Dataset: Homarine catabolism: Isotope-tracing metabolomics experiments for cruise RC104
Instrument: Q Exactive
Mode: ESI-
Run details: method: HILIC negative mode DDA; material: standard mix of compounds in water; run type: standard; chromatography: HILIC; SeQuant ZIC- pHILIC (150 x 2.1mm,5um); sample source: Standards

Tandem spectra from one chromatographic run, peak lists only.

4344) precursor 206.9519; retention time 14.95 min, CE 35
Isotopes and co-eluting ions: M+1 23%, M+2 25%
74.993 1
78.958 1
126.904 1
132.983 6
136.949 1
206.952 100

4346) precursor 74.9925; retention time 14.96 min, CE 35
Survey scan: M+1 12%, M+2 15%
74.993 100

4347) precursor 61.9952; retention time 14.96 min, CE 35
60.992 1
61.987 100
61.995 32

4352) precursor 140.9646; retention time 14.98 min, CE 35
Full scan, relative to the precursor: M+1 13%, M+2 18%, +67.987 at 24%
63.961 5
74.993 100

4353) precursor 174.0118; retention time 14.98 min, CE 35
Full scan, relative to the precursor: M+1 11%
74.993 15
75.993 5
85.028 55
86.032 100
112.011 14
130.022 26
132.983 9
133.984 26
134.981 6
148.961 18

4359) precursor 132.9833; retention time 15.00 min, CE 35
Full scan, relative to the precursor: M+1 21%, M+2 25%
65.013 1
74.993 8
91.029 1
93.000 2
106.040 1
132.983 100

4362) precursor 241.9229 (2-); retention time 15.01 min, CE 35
74.993 92
202.954 34
215.944 68
216.444 36
228.933 85
228.944 34
229.434 46
241.923 100
250.939 49
251.440 37

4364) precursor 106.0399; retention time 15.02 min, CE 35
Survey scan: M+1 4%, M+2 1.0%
59.995 1
64.018 11
65.013 14
79.029 1
106.040 100

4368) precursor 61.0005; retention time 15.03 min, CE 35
60.992 100

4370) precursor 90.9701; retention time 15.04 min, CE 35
50.002 3
74.990 10
75.920 1
75.949 1
90.970 100

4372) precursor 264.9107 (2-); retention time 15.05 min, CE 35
216.936 41
225.443 30
225.941 74
229.926 26
238.433 25
238.931 73
238.948 34
251.921 84
290.922 100
308.933 72

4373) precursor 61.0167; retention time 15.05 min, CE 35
60.992 100

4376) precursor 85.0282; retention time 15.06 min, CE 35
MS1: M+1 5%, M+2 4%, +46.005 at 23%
71.939 3
85.028 100

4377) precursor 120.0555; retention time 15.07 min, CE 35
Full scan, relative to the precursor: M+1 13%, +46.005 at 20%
65.013 4
77.889 2
79.029 2
93.008 2
94.992 3
108.982 2
120.056 100

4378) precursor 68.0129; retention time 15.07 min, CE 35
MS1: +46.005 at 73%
50.002 33
65.997 3
68.013 100

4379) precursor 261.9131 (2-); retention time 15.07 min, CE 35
219.366 36
224.943 21
235.933 34
236.434 25
244.939 30
248.923 26
257.929 100
258.430 32
261.913 84
270.919 35

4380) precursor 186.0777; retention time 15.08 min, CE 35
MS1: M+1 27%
65.013 12
66.009 9
74.993 12
121.051 100
128.967 7
132.056 13
132.983 68
144.056 16
159.067 25
186.078 33

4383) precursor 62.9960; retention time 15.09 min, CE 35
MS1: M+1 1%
60.992 1
62.996 100

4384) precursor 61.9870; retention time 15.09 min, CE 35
60.992 1
61.987 100
61.995 33

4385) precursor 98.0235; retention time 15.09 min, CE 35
66.009 2
66.077 3
89.924 3
98.024 100

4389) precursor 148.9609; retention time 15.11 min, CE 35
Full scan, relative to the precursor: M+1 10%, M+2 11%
74.993 62
148.961 100

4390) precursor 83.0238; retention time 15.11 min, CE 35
56.000 1
65.013 1
83.024 100

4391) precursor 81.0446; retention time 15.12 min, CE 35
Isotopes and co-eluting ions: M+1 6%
56.990 1
57.010 1
64.018 5
65.013 17
78.958 2
81.045 100

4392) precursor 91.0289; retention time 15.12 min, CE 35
50.002 21
59.966 16
65.968 6
74.990 100
91.029 66

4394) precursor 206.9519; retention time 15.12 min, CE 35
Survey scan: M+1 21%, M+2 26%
74.993 1
126.904 1
132.983 7
206.952 100

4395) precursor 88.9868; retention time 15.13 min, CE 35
56.059 11
59.013 20
60.992 100
74.993 26
88.987 65

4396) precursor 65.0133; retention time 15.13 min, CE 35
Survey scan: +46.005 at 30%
64.006 2
64.969 1
65.013 100

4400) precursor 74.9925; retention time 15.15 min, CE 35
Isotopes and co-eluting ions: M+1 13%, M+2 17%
74.993 100

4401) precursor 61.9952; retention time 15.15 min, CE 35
61.987 100
61.995 33

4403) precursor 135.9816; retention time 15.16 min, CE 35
63.961 5
65.013 6
81.045 5
94.040 4
95.024 4
96.032 9
109.040 10
118.040 12
133.984 5
135.982 100

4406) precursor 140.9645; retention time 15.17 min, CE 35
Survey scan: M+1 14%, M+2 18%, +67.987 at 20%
63.961 4
74.993 100

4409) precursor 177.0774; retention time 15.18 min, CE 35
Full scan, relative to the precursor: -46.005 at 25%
76.990 27
82.040 29
106.040 23
124.051 17
135.056 19
136.939 62
136.978 31
150.067 23
150.959 100
177.078 44

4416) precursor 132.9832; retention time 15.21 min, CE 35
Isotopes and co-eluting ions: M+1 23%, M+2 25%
74.993 8
93.000 2
106.040 1
132.983 100

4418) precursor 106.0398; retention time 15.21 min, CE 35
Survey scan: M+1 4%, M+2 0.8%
59.995 1
64.018 10
65.013 15
79.029 1
79.047 1
79.076 1
79.099 1
106.040 100

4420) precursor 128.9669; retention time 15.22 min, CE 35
59.013 4
63.091 4
66.895 3
74.993 100
85.028 54
90.988 5
128.967 20

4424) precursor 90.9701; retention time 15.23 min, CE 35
50.002 3
60.933 1
63.025 1
73.971 1
74.990 11
90.970 100

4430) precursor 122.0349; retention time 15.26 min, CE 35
67.029 15
71.980 14
79.029 42
82.016 21
82.117 14
94.029 19
95.024 18
118.067 15
122.035 100

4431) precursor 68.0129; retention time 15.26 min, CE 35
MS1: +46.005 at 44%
50.002 35
65.997 3
68.013 100

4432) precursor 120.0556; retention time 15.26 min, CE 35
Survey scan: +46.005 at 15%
61.987 3
65.013 4
65.997 2
76.094 2
79.029 5
105.032 3
120.056 100

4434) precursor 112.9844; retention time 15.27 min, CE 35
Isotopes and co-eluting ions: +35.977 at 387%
68.995 100
112.985 4

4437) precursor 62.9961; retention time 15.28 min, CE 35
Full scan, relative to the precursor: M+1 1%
62.996 100

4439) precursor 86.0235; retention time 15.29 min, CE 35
53.249 9
65.720 9
74.559 9
79.106 11
81.802 10
86.024 100

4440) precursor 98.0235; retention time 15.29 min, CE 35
58.000 2
70.029 3
98.024 100

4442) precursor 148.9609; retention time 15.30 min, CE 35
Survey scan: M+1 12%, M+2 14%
74.993 57
148.961 100

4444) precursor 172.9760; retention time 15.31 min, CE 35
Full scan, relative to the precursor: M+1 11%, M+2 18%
74.993 55
85.028 62
90.970 14
111.008 24
129.018 12
132.056 7
132.983 100
154.947 13
154.959 10
172.976 84

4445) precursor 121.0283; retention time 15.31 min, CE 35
65.013 10
65.914 9
65.997 13
85.098 9
93.034 46
94.992 100
106.981 10
111.896 9
121.028 98

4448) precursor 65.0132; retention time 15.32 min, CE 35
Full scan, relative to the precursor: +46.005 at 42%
64.005 3
64.969 2
65.013 100

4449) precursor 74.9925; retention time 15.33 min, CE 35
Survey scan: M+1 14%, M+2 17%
74.993 100

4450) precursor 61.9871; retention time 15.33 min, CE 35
60.992 1
61.987 100
61.995 32

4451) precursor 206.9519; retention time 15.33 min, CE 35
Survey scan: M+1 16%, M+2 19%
74.993 1
132.983 7
188.941 1
206.952 100

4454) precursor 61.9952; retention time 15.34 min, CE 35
60.992 1
61.987 100
61.995 32

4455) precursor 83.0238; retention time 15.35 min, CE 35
57.936 1
65.013 1
65.907 1
65.920 1
83.024 100

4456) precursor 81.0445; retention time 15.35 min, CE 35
64.018 3
65.013 19
76.074 1
78.958 1
81.045 100

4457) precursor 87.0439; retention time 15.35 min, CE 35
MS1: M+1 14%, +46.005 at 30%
54.974 4
77.942 3
77.949 3
87.044 100

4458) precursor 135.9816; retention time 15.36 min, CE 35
63.961 4
75.993 5
76.990 7
77.013 4
95.024 4
96.032 7
106.040 4
118.040 5
133.984 6
135.982 100

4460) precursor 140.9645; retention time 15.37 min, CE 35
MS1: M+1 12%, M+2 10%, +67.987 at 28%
63.961 5
74.993 100

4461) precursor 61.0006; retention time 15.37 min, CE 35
60.992 100

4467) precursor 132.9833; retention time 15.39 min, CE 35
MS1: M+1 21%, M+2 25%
74.990 1
74.993 8
91.029 1
93.000 2
106.040 1
132.983 100

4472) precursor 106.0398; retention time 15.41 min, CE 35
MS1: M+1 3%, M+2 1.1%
59.995 1
64.018 10
65.013 15
79.029 1
106.040 100

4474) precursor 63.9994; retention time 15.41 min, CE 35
63.961 5
63.991 100
63.999 40
